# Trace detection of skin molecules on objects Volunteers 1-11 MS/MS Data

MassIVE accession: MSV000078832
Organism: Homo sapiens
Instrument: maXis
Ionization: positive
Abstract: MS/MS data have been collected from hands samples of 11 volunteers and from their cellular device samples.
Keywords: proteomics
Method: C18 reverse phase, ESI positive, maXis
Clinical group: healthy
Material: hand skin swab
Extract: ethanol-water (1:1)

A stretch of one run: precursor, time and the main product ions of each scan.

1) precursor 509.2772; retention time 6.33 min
{"msms": [[429.3152, 999], [430.3274, 305], [133.0641, 160], [133.0893, 160], [180.0855, 138], [341.1637, 132], [141.0614, 124], [291.2240, 124], [379.1824, 124], [475.2780, 121], [505.8186, 121], [469.3306, 118], [506.3332, 118], [483.1409, 116]]}

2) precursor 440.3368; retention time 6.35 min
{"msms": [[440.3355, 999], [401.2557, 77], [399.1708, 75], [371.1616, 70], [393.6982, 66], [284.2705, 61], [401.1163, 61], [365.1361, 56], [391.7354, 52], [291.2847, 51], [437.2010, 51], [413.1713, 49], [418.1465, 48], [438.3234, 48]]}

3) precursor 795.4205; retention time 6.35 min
{"msms": [[795.4164, 999], [792.4805, 117], [675.4609, 107], [676.4730, 78], [467.2156, 69], [239.1150, 64], [353.1582, 63], [355.0932, 62], [483.9363, 62], [349.2009, 57], [626.8286, 57], [677.4668, 56], [791.4891, 55], [135.0605, 54]]}

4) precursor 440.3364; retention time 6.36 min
{"msms": [[440.3345, 999], [369.1685, 62], [227.2025, 59], [285.0662, 56], [419.1197, 56], [422.3302, 52], [401.8780, 51], [361.1911, 47], [438.7541, 47], [399.2508, 45], [432.3951, 45], [438.3459, 45], [293.1414, 43], [386.3616, 43]]}

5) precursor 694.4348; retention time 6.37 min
{"msms": [[352.2838, 999], [353.2810, 378], [368.2615, 297], [379.2066, 202], [349.2154, 198], [691.4715, 198], [313.1856, 195], [365.1408, 195], [366.2537, 195], [691.4247, 187], [629.0322, 183], [644.3937, 183], [289.1100, 179], [692.4324, 179]]}

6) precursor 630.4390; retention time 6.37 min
{"msms": [[352.2829, 999], [353.2818, 197], [328.2119, 124], [327.2065, 106], [349.2083, 61], [607.7610, 56], [178.1133, 50], [354.2941, 48], [451.1931, 44], [451.1002, 41], [314.6974, 40], [561.2867, 40], [628.8726, 40]]}

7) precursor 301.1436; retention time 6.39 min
{"msms": [[301.1447, 999], [279.0907, 208], [229.2158, 200], [226.2205, 193], [281.2412, 179], [109.1011, 172], [275.1541, 162], [299.3527, 158], [240.2333, 141], [137.0163, 130], [228.2082, 130], [292.1788, 123], [224.2148, 120], [246.9973, 113]]}

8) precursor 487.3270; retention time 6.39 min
{"msms": [[487.3282, 999], [485.2816, 72], [202.2401, 66], [419.8818, 66], [446.2954, 66], [407.3512, 65], [166.0846, 62], [450.5432, 57], [279.9552, 56], [349.1808, 55], [364.9318, 55], [485.1677, 55], [133.0873, 54], [343.1470, 54]]}

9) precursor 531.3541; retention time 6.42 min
{"msms": [[531.3502, 999], [529.3094, 189], [116.8883, 118], [370.1588, 114], [518.9551, 114], [497.2446, 112], [133.0817, 102], [186.9203, 100], [358.1207, 100], [512.0417, 100], [451.3640, 98], [415.2563, 96], [473.3591, 94], [343.1687, 86]]}

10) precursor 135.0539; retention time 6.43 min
{"msms": [[135.0526, 999], [114.9738, 33]]}

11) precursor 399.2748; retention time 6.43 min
{"msms": [[399.2715, 999], [379.1836, 131], [397.2525, 94], [357.3492, 71], [358.2370, 61], [397.1850, 58], [333.1366, 52], [255.2318, 51], [384.3308, 49], [374.7220, 47], [243.1174, 46], [396.9130, 45], [352.3551, 42], [262.0767, 41]]}

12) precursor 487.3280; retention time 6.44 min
{"msms": [[487.3256, 999], [352.2833, 108], [112.0517, 99], [485.2987, 99], [339.1642, 97], [485.1490, 95], [245.1497, 93], [414.2351, 91], [275.1369, 87], [420.1620, 83], [201.0930, 82], [466.5292, 80], [446.7802, 76], [485.7888, 76]]}
